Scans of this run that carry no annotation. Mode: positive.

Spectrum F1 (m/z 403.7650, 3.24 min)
mass/charge	rel. int. %
111.0797	65
134.9985	54
166.1001	42
181.0564	61
209.0816	46
214.8673	48
232.1339	56
241.1209	53
296.0742	44
309.1938	51
319.2184	53
343.3034	44
353.2335	58
360.9120	56
368.0047	46
384.2321	52
388.3820	55
392.7354	60
395.2191	100
395.7264	46
397.2203	43
401.2840	44

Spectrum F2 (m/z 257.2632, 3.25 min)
mass/charge	rel. int. %
90.1118	72
105.0339	76
109.0713	93
140.9186	50
173.1649	78
185.1438	22
195.1004	81
198.0215	100
201.0968	66
214.9957	83
220.1883	69
225.1502	64
227.0233	57
228.0529	74
229.0487	81
234.9743	64
237.1604	90
239.1438	84
247.0684	66
254.9723	69

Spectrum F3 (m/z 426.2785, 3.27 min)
mass/charge	rel. int. %
127.0431	74
145.0997	64
160.9952	62
188.1015	100
216.1264	57
217.0899	64
225.1592	86
229.0547	78
245.0457	62
267.1217	67
279.2112	84
323.2236	76
343.1965	90
347.1265	64
351.1497	71
361.1200	83
365.1586	64
379.2090	97
401.1644	67
407.2295	62
416.1608	64
417.7456	86

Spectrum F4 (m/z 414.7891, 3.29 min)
mass/charge	rel. int. %
195.0560	26
210.1217	31
219.1208	24
230.1101	24
241.9901	25
243.1213	29
245.1797	23
256.1609	24
264.1121	22
273.0706	24
276.1491	23
333.8967	31
351.0715	23
355.0274	27
358.6663	29
397.1887	24
399.1900	22
406.2483	33
412.2285	26
413.0531	31
413.1299	24
413.2623	100

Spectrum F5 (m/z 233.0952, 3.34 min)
mass/charge	rel. int. %
82.8953	89
101.1327	72
125.0992	53
149.9382	81
152.9946	62
154.9899	77
162.9681	72
163.0062	40
163.9603	55
172.0641	23
176.0943	30
179.9708	62
187.0086	85
190.9643	77
191.9280	57
191.9816	100
193.1236	81
207.0436	74
210.0495	62
230.2246	28

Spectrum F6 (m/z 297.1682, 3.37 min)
mass/charge	rel. int. %
133.0656	39
140.8973	38
143.0859	27
151.0415	22
163.1409	23
166.0744	30
199.1516	25
205.1467	25
217.8059	34
219.0117	28
220.0909	27
223.0708	23
234.9926	23
236.1991	29
237.1022	26
239.0673	34
244.1244	30
251.1009	31
257.2460	100
279.2178	28
281.1397	34
297.1651	58

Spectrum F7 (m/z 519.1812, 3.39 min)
mass/charge	rel. int. %
162.0068	51
234.9652	49
270.1353	47
291.0927	36
350.9670	37
379.8137	39
413.2592	37
418.2053	44
428.2144	40
437.0430	48
437.1262	42
441.1211	54
444.8445	41
454.2958	42
456.0747	58
463.8121	37
471.8350	41
474.1764	43
479.1641	37
498.4850	83
516.1955	100
517.1771	42

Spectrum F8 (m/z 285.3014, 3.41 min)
mass/charge	rel. int. %
81.0504	61
125.0235	77
139.1148	75
144.1089	54
160.9547	56
169.0883	87
181.1283	85
182.9866	66
183.1696	64
187.1664	49
213.1845	59
215.0860	74
229.9861	71
233.1779	61
233.2539	64
243.8694	67
247.2434	59
253.0470	51
263.9922	75
266.1499	62
283.1515	100
283.2523	56

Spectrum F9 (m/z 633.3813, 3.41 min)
mass/charge	rel. int. %
233.1202	39
248.1391	52
255.1056	49
289.1673	48
327.1996	51
335.2066	46
351.2314	60
355.1996	49
368.2297	69
377.6873	48
453.0578	48
463.0535	50
514.5552	55
552.4744	44
608.1675	47
613.1539	63
629.6725	51
630.2468	44
630.3068	48
630.8588	100
631.3464	42
631.8625	43

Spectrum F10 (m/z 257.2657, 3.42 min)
mass/charge	rel. int. %
103.0750	44
121.1009	61
145.1235	40
149.0622	49
157.9569	36
160.9926	53
174.8842	36
179.0988	60
187.9322	53
198.0465	48
203.1364	40
221.2107	46
223.1450	42
226.1185	55
241.1486	100
255.0103	26
255.2105	46

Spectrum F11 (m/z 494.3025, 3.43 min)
mass/charge	rel. int. %
210.1186	35
254.1517	34
258.9499	34
276.1569	40
289.0996	39
320.0399	48
343.3843	39
349.1052	46
357.0171	36
377.1306	45
386.1769	35
431.1676	36
447.0252	38
455.3182	35
462.0862	37
469.7664	35
483.2795	69
483.7764	37
491.2620	47
491.7960	100
492.2906	63
492.3297	40

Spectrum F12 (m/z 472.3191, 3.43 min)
mass/charge	rel. int. %
107.0481	95
133.0839	67
144.8575	90
167.0708	72
265.1671	72
287.1809	98
309.1981	83
325.1295	67
325.8008	88
339.1897	71
340.2036	79
356.2313	90
372.1004	71
413.2643	78
415.2819	100
430.2219	71
442.8612	74
456.1508	88
458.5170	88
465.2528	83
469.1972	71
469.7664	72

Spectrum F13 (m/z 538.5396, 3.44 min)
mass/charge	rel. int. %
124.8500	36
131.0463	30
190.9395	25
277.0439	24
309.8868	31
323.1339	33
355.1508	26
357.0885	26
367.7563	26
423.1559	29
428.0906	24
434.1271	31
480.4758	100
490.3227	26
498.4832	24
500.9896	29
503.3320	41
509.9992	81
536.2842	31
536.7964	31
536.8333	48
537.0131	27

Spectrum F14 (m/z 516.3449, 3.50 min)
mass/charge	rel. int. %
177.1203	82
199.1233	80
211.1699	79
221.1370	62
262.9584	55
265.1703	100
289.1165	57
293.0616	91
299.0019	86
323.0945	66
348.0945	95
351.0785	54
372.1195	89
379.9026	64
412.7169	88
455.2162	75
459.9839	89
491.0676	50
492.2634	88
503.1042	93
513.2919	89
514.1714	70

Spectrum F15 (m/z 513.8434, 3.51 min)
mass/charge	rel. int. %
177.1044	84
211.1699	77
221.1371	67
250.1241	84
265.1595	93
268.0100	67
275.9717	84
321.2086	68
341.1348	96
353.1285	89
401.0723	74
409.1992	70
422.1862	68
424.1839	70
425.1476	75
425.9604	68
448.7771	79
449.1861	75
463.1176	77
466.8766	68
497.2296	67
507.6942	100

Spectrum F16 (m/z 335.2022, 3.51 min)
mass/charge	rel. int. %
131.0030	100
135.0053	59
137.0640	54
207.8804	51
214.0832	79
223.0974	87
228.9792	17
255.9676	40
256.2701	40
256.7865	60
258.0828	21
259.1324	90
263.0134	54
271.0876	73
275.0468	76
277.1796	75
289.1706	70
307.0244	90
311.1245	62
316.6880	54
323.9499	98

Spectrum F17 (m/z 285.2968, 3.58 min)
mass/charge	rel. int. %
114.9593	58
127.0070	75
143.1072	70
153.9706	61
155.1755	78
156.9405	54
173.0494	66
186.1440	54
191.0026	61
194.9389	76
201.0429	61
226.2201	61
233.1564	70
242.0391	67
242.0856	97
243.8789	58
245.0048	66
265.2544	100
266.2559	57
267.1667	81
268.2589	55
283.1482	66

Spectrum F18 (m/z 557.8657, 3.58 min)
mass/charge	rel. int. %
140.0692	70
152.9722	68
183.0995	73
221.1398	80
239.0762	77
249.1493	70
250.9145	95
283.0779	70
329.1892	100
335.2209	77
419.2434	73
437.0423	72
483.2623	65
505.0921	90
518.9971	75
519.0333	77
527.9710	75
536.5146	73
543.4829	75
548.1139	72
555.7483	92
556.2048	80

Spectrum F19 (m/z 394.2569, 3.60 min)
mass/charge	rel. int. %
115.0404	47
149.0306	55
166.0896	100
167.0322	47
231.0616	46
232.1246	54
257.1150	40
288.0077	36
305.1135	36
310.1635	37
312.1749	43
323.0051	41
329.1862	42
333.8053	36
353.2407	43
361.8953	50
370.1979	38
371.2103	42
373.1068	60
380.1702	40
391.2064	42
392.2058	39

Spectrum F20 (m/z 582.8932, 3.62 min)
mass/charge	rel. int. %
133.0850	100
151.0439	58
155.1012	50
163.0747	52
181.0428	41
243.1551	58
257.0225	45
321.0909	46
323.0944	60
323.1409	41
326.9691	50
351.1940	41
355.1994	47
362.0126	42
420.4664	46
483.7964	43
488.4955	46
526.4999	58
546.1498	44
580.4778	85
581.3285	49
581.3648	42

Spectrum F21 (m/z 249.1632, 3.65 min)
mass/charge	rel. int. %
87.9636	98
135.0167	100
166.8392	95
203.0086	79
207.1005	93
209.9425	100
232.0728	98
247.1200	81

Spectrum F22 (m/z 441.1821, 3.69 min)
mass/charge	rel. int. %
149.9307	83
166.0889	89
181.0480	75
226.0286	85
253.2494	75
261.0386	94
278.1411	75
286.0690	75
289.9696	92
306.0870	100
309.9777	75
349.1904	79
351.2163	83
384.1224	77
391.3165	85
393.2043	75
411.1335	96
413.1252	75
425.1843	89
426.2559	79
438.2489	75
439.2292	77

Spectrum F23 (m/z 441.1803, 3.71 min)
mass/charge	rel. int. %
102.0713	81
112.9963	58
133.0907	100
136.0245	62
155.1036	80
222.1382	68
238.9039	65
245.1356	66
257.9963	68
265.0891	62
281.0993	65
335.8990	62
343.3324	72
352.2090	65
354.2285	71
362.1449	66
397.8148	65
401.1996	59
412.5025	62
417.2366	58
430.6509	59
438.8956	62

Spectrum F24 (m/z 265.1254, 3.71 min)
mass/charge	rel. int. %
117.0705	25
129.0651	19
133.0608	27
145.0611	18
147.0524	31
168.8915	23
173.0588	24
175.0372	25
180.1308	24
187.0752	27
190.0659	31
193.8264	22
198.9267	23
201.0260	26
205.0847	100
211.0628	24
215.0771	18
217.0808	16
219.0202	19
235.1052	21
247.0649	18
248.2486	27

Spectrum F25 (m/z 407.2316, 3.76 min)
mass/charge	rel. int. %
109.0274	73
124.0240	77
151.0046	68
154.8038	82
173.0650	71
215.1232	60
223.1268	81
229.0301	100
233.1380	97
238.1907	73
259.3083	82
293.1294	65
300.8004	66
342.2379	76
343.1146	100
357.1181	69
360.1253	89
373.1870	92
375.0654	84
383.2373	68
405.1770	95
405.2272	71

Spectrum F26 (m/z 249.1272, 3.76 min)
mass/charge	rel. int. %
99.0025	17
100.9945	49
107.0459	17
131.0849	32
149.9842	24
173.0572	30
184.9648	27
201.0371	41
206.0251	27
206.1565	38
209.0265	38
209.9453	20
209.9770	26
211.2708	27
226.9268	38
232.0728	100
246.1959	29
246.2428	13
247.1367	28

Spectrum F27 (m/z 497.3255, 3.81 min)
mass/charge	rel. int. %
94.8844	58
94.9775	50
124.0831	69
144.0777	52
146.9703	53
157.1175	54
177.1185	53
185.0894	55
192.9464	68
235.7922	47
243.1404	47
245.1138	48
265.1669	100
270.8418	57
276.1652	60
277.1562	50
295.0952	48
348.2134	54
375.2159	64
402.0450	48
490.9614	68
495.2522	72

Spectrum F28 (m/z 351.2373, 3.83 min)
mass/charge	rel. int. %
133.0975	40
148.9600	17
152.1829	39
217.0222	11
268.0946	50
271.0515	36
286.9009	16
289.0926	40
295.3688	39
305.0746	25
307.1288	38
312.1747	27
313.2410	29
313.3079	30
314.7890	27
321.1407	40
329.1748	26
338.2335	48
341.3026	16
347.9866	25
349.1605	37
349.1977	100

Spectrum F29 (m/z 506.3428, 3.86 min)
mass/charge	rel. int. %
99.0066	40
133.0838	42
136.9335	49
177.1148	67
179.1253	46
221.1333	56
223.1656	46
243.1533	100
265.1669	50
285.8434	44
287.1773	69
328.1358	42
333.0929	47
339.9228	45
346.9591	73
353.2180	53
367.1609	56
412.9593	40
459.1389	46
469.2528	48
479.1894	43
490.2738	45

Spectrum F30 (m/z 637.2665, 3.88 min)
mass/charge	rel. int. %
116.0736	60
252.8949	55
335.1881	60
358.9181	65
373.0719	75
373.3833	65
407.6908	57
425.1514	62
444.4872	62
455.1225	70
468.7185	82
493.5929	58
505.1905	72
513.1113	67
513.1519	100
518.9019	85
526.1755	85
528.6525	78
568.9709	60
631.6209	58
635.2017	60
635.7085	68

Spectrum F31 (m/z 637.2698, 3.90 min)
mass/charge	rel. int. %
109.0961	56
130.8641	54
142.0759	60
209.0871	58
244.2641	57
265.0504	54
279.1577	54
309.1095	57
313.0967	60
339.1346	60
341.0649	65
350.1133	54
353.1359	53
355.9236	57
363.2176	56
364.4246	72
455.7257	78
535.0455	65
609.5027	60
616.3014	60
635.2021	100
635.3987	63

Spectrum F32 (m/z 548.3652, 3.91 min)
mass/charge	rel. int. %
102.0693	23
115.9634	48
131.0759	27
137.0616	26
177.1123	50
221.1397	100
242.1403	32
243.1487	23
265.1638	26
405.0554	34
499.9578	26
508.9832	50
510.5004	26
518.4942	23
521.4255	25
527.0015	93
528.5065	24
529.1241	23
529.5047	29
538.4941	23
539.0058	24
545.9499	24

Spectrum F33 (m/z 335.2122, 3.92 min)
mass/charge	rel. int. %
151.0390	84
175.9674	51
187.9076	71
201.0881	85
203.2356	56
216.1378	49
231.9730	44
241.0341	69
262.0653	100
277.9819	51
280.1127	9
287.9232	69
292.2921	87
293.2387	49
300.2005	62
305.7459	89
333.0821	78
333.1330	27
333.1657	75
333.2165	60

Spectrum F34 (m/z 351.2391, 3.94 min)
mass/charge	rel. int. %
170.9486	62
189.1289	22
200.9414	57
218.9614	47
233.9381	97
235.9940	70
238.9747	100
253.0279	48
253.9245	68
269.0796	70
280.0394	30
295.1159	55
299.7418	68
308.2389	68
308.7667	33
332.0479	50
332.9042	52
333.2129	63
349.1607	43

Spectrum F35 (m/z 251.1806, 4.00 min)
mass/charge	rel. int. %
100.1284	87
134.9958	36
165.0140	43
165.0907	34
178.9095	100
191.0216	59
207.1059	87
211.0568	59
211.1233	87
228.7650	8
241.0832	98
247.0771	39
249.1114	69
249.1522	43

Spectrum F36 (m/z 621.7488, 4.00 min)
mass/charge	rel. int. %
102.0692	86
133.0865	69
155.1159	78
163.0821	69
177.1147	71
187.9755	97
199.1258	97
290.0506	72
308.9551	71
353.2102	100
422.2223	83
460.9268	68
485.8024	69
486.8776	72
496.3107	74
502.5233	83
558.0065	74
564.6542	77
564.6873	72
569.1887	78
610.4947	100
616.6859	82

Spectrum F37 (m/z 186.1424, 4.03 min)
mass/charge	rel. int. %
98.9907	43
101.0404	39
115.9641	48
118.9758	65
127.0937	100
128.0947	42
139.9608	11
141.9595	47
142.9880	43
143.9577	41
145.1063	51
145.9353	48
145.9539	43
146.1085	60
163.1174	76
163.9422	61
164.1155	55
164.9834	63
167.0628	39

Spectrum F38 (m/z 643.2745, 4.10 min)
mass/charge	rel. int. %
164.8733	75
190.9939	80
210.0850	100
235.0919	80
388.1610	69
390.0255	80
407.1798	75
439.4368	81
476.6522	80
478.1566	69
523.1661	75
523.6168	95
527.1700	90
550.3093	76
582.7992	73
601.4415	69
602.1103	81
609.5308	66
611.2712	66
629.3311	69
632.6002	68
640.2409	73

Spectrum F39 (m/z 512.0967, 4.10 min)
mass/charge	rel. int. %
133.0858	46
177.1171	50
199.1789	70
204.2549	49
221.1423	100
261.1152	47
262.1355	46
265.1539	43
275.0890	55
301.0623	53
373.1288	43
387.4595	58
426.9290	47
451.9728	47
460.7854	47
471.3276	54
490.1494	49
491.1324	43
506.2949	76
509.2168	46
509.9822	58
510.3077	50

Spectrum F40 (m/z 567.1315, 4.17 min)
mass/charge	rel. int. %
105.0744	47
133.0858	51
243.1579	46
244.1548	55
265.1729	57
279.1537	45
309.1217	43
358.1375	49
376.0715	54
385.0349	46
387.2521	52
415.1371	50
438.3614	56
526.0058	55
527.0606	45
529.1392	50
556.4935	50
559.6997	51
565.2357	51
565.2862	44
565.3710	100
565.5953	44

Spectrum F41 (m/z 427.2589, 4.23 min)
mass/charge	rel. int. %
109.0709	49
117.0746	37
155.0934	33
170.9977	31
174.9917	42
188.9971	34
221.0447	44
229.0660	37
241.0367	32
271.9002	38
285.8261	40
292.9996	36
332.2104	39
332.9906	41
363.1258	34
365.1307	35
369.1572	31
379.9676	37
395.2621	33
400.3424	33
412.2552	32
425.2442	100

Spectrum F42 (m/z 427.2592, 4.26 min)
mass/charge	rel. int. %
144.9844	43
165.0675	49
199.0694	40
251.9111	44
267.0686	40
276.1131	57
285.7924	60
293.1664	60
299.0458	42
304.0668	44
326.7668	47
330.0629	45
336.1645	40
348.0972	43
362.0444	54
371.7271	57
384.9410	52
416.1512	40
425.2153	52
425.2303	45
425.2446	63
425.2543	100

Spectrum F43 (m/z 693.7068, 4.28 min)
mass/charge	rel. int. %
166.0968	66
199.1227	74
265.1694	90
298.1757	67
335.0853	77
361.2017	69
376.2255	79
390.4695	100
462.2857	96
548.3361	71
550.0150	71
552.6550	67
589.2734	83
594.0266	70
609.6532	84
627.3654	99
628.6221	77
630.9092	76
658.9604	69
677.4113	70
685.1036	70
691.3713	76

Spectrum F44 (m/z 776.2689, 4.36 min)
mass/charge	rel. int. %
102.0731	71
144.0774	67
155.1009	69
199.1200	73
206.0677	100
211.0017	66
238.0461	63
450.1387	64
485.3082	63
559.0078	71
590.0229	63
608.4800	66
611.8718	77
642.1357	77
653.3996	63
680.6944	66
737.7214	63
761.9037	63
764.4380	69
773.4590	70
773.5266	92
774.7226	63

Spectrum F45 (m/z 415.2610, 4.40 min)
mass/charge	rel. int. %
84.0003	71
162.0873	73
166.1252	62
172.1028	59
181.0477	61
187.0570	74
235.0925	51
264.0949	51
275.0891	50
280.1454	100
289.0345	55
291.1359	48
295.0982	53
296.1314	67
309.9000	41
354.9286	58
355.2286	45
371.2133	77
385.1285	62
397.2201	65
398.1356	82
413.2654	89

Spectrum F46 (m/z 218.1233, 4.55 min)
mass/charge	rel. int. %
90.0397	57
105.0681	68
115.9640	35
135.0465	51
148.1738	46
164.9090	29
175.9695	68
177.9523	100
178.0452	14
192.9984	52
216.1694	37

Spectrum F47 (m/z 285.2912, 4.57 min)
mass/charge	rel. int. %
119.1311	8
132.0981	45
137.0100	61
140.1419	58
142.8142	55
149.0933	50
167.9794	55
168.0594	16
193.2003	47
203.1783	58
209.0808	69
229.9793	56
239.0787	52
242.1005	34
243.1078	100
263.1190	70
265.1436	50
265.2505	63
273.0891	48
282.9500	39
283.2078	66

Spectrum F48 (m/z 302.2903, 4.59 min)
mass/charge	rel. int. %
87.8851	27
113.0574	32
166.9803	27
183.1044	29
184.1696	27
190.0874	22
235.0802	37
236.2410	78
237.2484	32
239.9133	32
241.1107	28
247.0143	22
250.0888	27
256.2375	32
259.1060	27
260.0936	30
260.9680	24
266.2481	100
267.2540	39
284.0289	24
284.2469	24
288.0575	25

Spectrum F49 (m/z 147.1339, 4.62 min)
mass/charge	rel. int. %
104.0528	43
108.0218	55
108.0425	32
113.9648	38
119.0573	44
120.1083	54
123.9662	46
129.1174	100
130.1159	44
131.0209	39
132.0697	63
133.9596	72
138.1207	50

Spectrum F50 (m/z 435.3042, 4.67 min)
mass/charge	rel. int. %
121.0414	37
130.9984	41
218.9550	39
244.9451	52
245.0759	43
257.9095	46
283.0539	47
290.1113	53
304.1363	42
309.1577	44
320.1387	54
330.9565	39
332.9143	40
334.6703	69
357.2078	43
365.2942	46
367.3032	60
383.8642	56
391.2093	44
411.8310	38
433.1935	46
433.2548	100

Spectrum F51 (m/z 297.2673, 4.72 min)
mass/charge	rel. int. %
154.8410	26
156.8778	27
156.9676	32
157.8414	23
159.9459	28
162.1024	32
169.8831	37
183.9941	21
207.0113	21
227.9228	27
239.2365	25
240.2339	23
255.1842	21
255.8491	32
257.2429	100
261.2180	21
271.9853	34
277.1854	34
277.7655	28
279.8489	30
283.1743	26
295.2252	35

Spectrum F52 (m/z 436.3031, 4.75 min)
mass/charge	rel. int. %
101.0262	60
140.0500	67
180.9859	55
184.9887	47
247.9188	49
262.1643	75
270.2224	49
316.8428	55
335.2126	48
338.0532	60
347.1805	49
376.8857	49
385.7962	55
389.8247	52
393.1321	74
399.2231	58
403.2458	52
419.2254	53
433.2221	63
434.2126	53
434.2623	51
436.3008	100

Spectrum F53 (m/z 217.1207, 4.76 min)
mass/charge	rel. int. %
130.9684	100
131.9951	70
133.9341	78
146.9940	48
156.1259	60
158.9608	78
168.9143	75
174.9586	73
176.9607	72
193.0038	55
196.0373	62
196.1683	17
206.0703	33
215.1260	58

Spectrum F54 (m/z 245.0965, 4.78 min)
mass/charge	rel. int. %
116.9625	74
128.9517	98
139.1167	100
143.1091	78
153.0063	74
161.9326	78
162.9700	63
163.1504	56
171.0287	87
173.1013	70
176.9423	70
180.1330	72
184.9319	61
197.0697	89
201.0564	61
202.0170	94
204.1097	87
204.9977	57
205.1259	70
212.9078	59
226.1716	67
243.2412	74

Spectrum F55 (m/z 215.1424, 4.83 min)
mass/charge	rel. int. %
105.0538	52
111.9681	54
129.0013	44
131.9311	61
141.0880	85
144.0820	61
171.0937	100
198.9990	16
213.1632	56

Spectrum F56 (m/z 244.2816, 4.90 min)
mass/charge	rel. int. %
91.0582	77
110.9784	77
129.9295	28
131.9744	81
132.0544	26
133.1681	81
136.1748	82
137.0376	75
151.0138	79
158.9455	60
161.1634	47
182.9075	49
185.0371	72
188.1222	100
197.0190	42
202.9850	46
209.8147	96
217.1678	84
224.9189	61
226.2549	72

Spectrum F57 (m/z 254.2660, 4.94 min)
mass/charge	rel. int. %
117.0010	77
148.0305	28
164.9980	84
171.0934	89
181.1301	87
192.9979	67
195.9951	100
201.1830	64
201.9260	61
206.0927	62
206.1527	79
213.1832	75
213.9855	69
215.1343	70
223.1288	56
225.1397	72
236.9413	62
250.0723	57
252.1567	46

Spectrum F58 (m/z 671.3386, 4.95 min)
mass/charge	rel. int. %
126.1042	72
137.0982	56
177.0504	58
177.1166	84
270.9714	64
297.8383	77
330.8469	56
349.8099	100
363.1814	75
385.9673	58
396.4724	69
402.9613	61
404.0165	69
467.2825	56
519.8516	59
584.4704	67
603.2223	67
607.2857	64
611.9238	56
614.0375	58
635.7855	80
649.4967	81

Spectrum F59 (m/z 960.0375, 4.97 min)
mass/charge	rel. int. %
159.0407	100
370.9819	89
427.1620	87
445.9081	83
473.9304	81
567.4973	74
589.9047	74
632.4379	70
638.6586	79
668.1753	66
677.4198	72
684.7788	68
695.9733	98
737.0648	79
742.7918	66
764.8204	87
790.8936	68
865.0854	87
894.2586	68
911.7496	85
928.0636	87
958.0435	83

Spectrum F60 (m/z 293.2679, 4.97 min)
mass/charge	rel. int. %
107.9325	27
115.9593	34
122.0809	35
142.1217	68
158.1185	38
160.1335	100
161.1413	62
192.0453	43
224.9755	27
248.1344	45
249.1291	49
252.7859	45
259.0348	39
259.9612	27
261.1497	29
273.2198	44
274.2240	26
275.1574	29
275.1990	29
281.1712	33
291.2178	55
291.2872	30

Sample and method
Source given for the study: Homo sapiens
Instrument: maXis
Preparation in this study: Moist swabs (50% ethanol), extracted in ethanol-water (1:1); reverse-phase C18 LC, ESI positive, Bruker maXis Impact MS/MS.
Study: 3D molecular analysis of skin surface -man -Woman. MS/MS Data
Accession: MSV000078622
